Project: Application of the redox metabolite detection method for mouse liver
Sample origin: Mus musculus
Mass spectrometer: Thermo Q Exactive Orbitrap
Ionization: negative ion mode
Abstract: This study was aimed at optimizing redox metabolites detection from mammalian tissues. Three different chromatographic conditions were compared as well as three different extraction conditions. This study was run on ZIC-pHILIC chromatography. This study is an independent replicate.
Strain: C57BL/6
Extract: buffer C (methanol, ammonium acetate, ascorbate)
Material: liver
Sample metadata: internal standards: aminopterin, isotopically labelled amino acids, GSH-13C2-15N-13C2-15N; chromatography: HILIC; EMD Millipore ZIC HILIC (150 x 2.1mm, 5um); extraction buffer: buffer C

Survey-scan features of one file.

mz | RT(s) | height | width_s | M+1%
131.071 | 947 | 3.0e4 | 63 | -
163.113 | 947 | 2.2e4 | 44 | -
312.914 | 949 | 3.2e4 | 3 | -
288.887 | 949 | 2.8e4 | 3 | -
154.088 | 950 | 2.5e4 | 187 | -
113.061 | 952 | 2.8e4 | 139 | -
152.927 | 952 | 2.4e4 | 75 | -
108.046 | 952 | 2.2e4 | 41 | -
129.019 | 955 | 1.1e5 | 6 | -
235.954 | 955 | 2.6e4 | 6 | -
96.977 | 956 | 5.5e4 | 6 | -
93.019 | 956 | 2.9e4 | 12 | -
159.030 | 956 | 2.3e4 | 60 | -
394.966 | 959 | 3.7e4 | 6 | -
123.009 | 959 | 2.8e4 | 36 | -
306.898 | 959 | 2.6e4 | 3 | -
101.024 | 961 | 1.3e5 | 47 | -
100.040 | 961 | 5.9e4 | 435 | -
165.997 | 961 | 2.2e4 | 68 | -
177.029 | 962 | 3.2e4 | 20 | -
286.060 | 962 | 2.9e4 | 6 | -
312.902 | 962 | 2.6e4 | 4 | -
221.182 | 962 | 2.5e4 | 9 | -
157.051 | 962 | 2.2e4 | 33 | -
94.993 | 964 | 1.9e5 | 44 | -
116.929 | 965 | 3.3e4 | 57 | -
148.962 | 968 | 3.2e4 | 24 | -
127.004 | 968 | 2.2e4 | 8 | -
93.019 | 970 | 2.9e4 | 23 | -
96.978 | 973 | 5.2e4 | 6 | -
134.973 | 973 | 2.5e4 | 59 | -
199.098 | 974 | 2.6e4 | 240 | -
144.976 | 977 | 2.2e4 | 38 | -
280.905 | 980 | 2.9e4 | 33 | -
286.060 | 980 | 2.4e4 | 4 | -
94.993 | 983 | 2.0e5 | 11 | -
344.854 | 983 | 2.2e4 | 18 | -
200.958 | 985 | 2.2e4 | 38 | -
117.019 | 986 | 1.5e5 | 124 | -
101.024 | 986 | 1.4e5 | 92 | -
129.019 | 986 | 1.3e5 | 217 | -
286.060 | 986 | 1.1e5 | 3 | -
351.057 | 986 | 9.8e4 | 3 | -
145.014 | 986 | 8.3e4 | 15 | -
346.056 | 986 | 4.7e4 | 5 | -
159.103 | 986 | 2.2e4 | 29 | -
116.035 | 988 | 2.7e4 | 170 | -
196.936 | 988 | 2.4e4 | 33 | -
199.134 | 988 | 2.2e4 | 86 | -
96.978 | 989 | 6.3e4 | 59 | -
93.019 | 991 | 2.8e4 | 36 | -
188.955 | 991 | 2.2e4 | 36 | -
166.023 | 992 | 2.8e4 | 74 | -
286.060 | 994 | 1.2e5 | 5 | -
351.057 | 994 | 1.1e5 | 5 | -
175.033 | 994 | 4.4e4 | 6 | -
135.945 | 997 | 2.5e4 | 81 | -
92.025 | 998 | 2.4e4 | 137 | -
135.030 | 1000 | 1.8e5 | 77 | -
194.906 | 1000 | 2.7e4 | 29 | -
171.007 | 1001 | 6.8e4 | 12 | -
340.125 | 1001 | 4.4e4 | 3 | -
332.063 | 1001 | 3.6e4 | 5 | -
307.115 | 1001 | 2.9e4 | 8 | -
340.204 | 1001 | 2.6e4 | 3 | -
253.002 | 1001 | 2.6e4 | 6 | -
371.084 | 1001 | 2.5e4 | 9 | -
100.040 | 1003 | 4.1e4 | 11 | -
179.056 | 1003 | 2.4e4 | 50 | -
139.015 | 1003 | 2.3e4 | 18 | -
127.004 | 1003 | 2.2e4 | 47 | -
135.030 | 1004 | 1.8e5 | 83 | -
351.057 | 1007 | 2.0e5 | 3 | -
286.060 | 1007 | 1.9e5 | 5 | 12
346.056 | 1007 | 9.4e4 | 3 | -
175.033 | 1007 | 5.6e4 | 9 | -
340.125 | 1007 | 4.6e4 | 5 | -
133.014 | 1007 | 4.5e4 | 14 | -
159.066 | 1007 | 2.7e4 | 59 | -
224.083 | 1010 | 3.2e4 | 12 | -
329.925 | 1012 | 3.2e4 | 18 | -
288.887 | 1013 | 2.3e4 | 12 | -
195.051 | 1015 | 2.0e5 | 6 | -
124.007 | 1015 | 8.9e4 | 6 | -
253.002 | 1015 | 3.1e4 | 5 | -
199.098 | 1015 | 2.5e4 | 107 | -
351.057 | 1016 | 1.9e5 | 3 | -
286.060 | 1016 | 1.9e5 | 3 | -
346.056 | 1016 | 1.0e5 | 3 | -
340.125 | 1016 | 5.0e4 | 3 | -
332.063 | 1016 | 4.0e4 | 2 | -
611.147 | 1016 | 3.9e4 | 3 | -
307.115 | 1016 | 2.6e4 | 5 | -
151.077 | 1016 | 2.6e4 | 60 | -
220.147 | 1018 | 3.1e4 | 8 | -
130.051 | 1018 | 2.4e4 | 47 | -
299.044 | 1018 | 2.2e4 | 5 | -
182.010 | 1019 | 2.7e4 | 158 | -
175.017 | 1019 | 2.3e4 | 5 | -
100.040 | 1022 | 4.5e4 | 56 | -
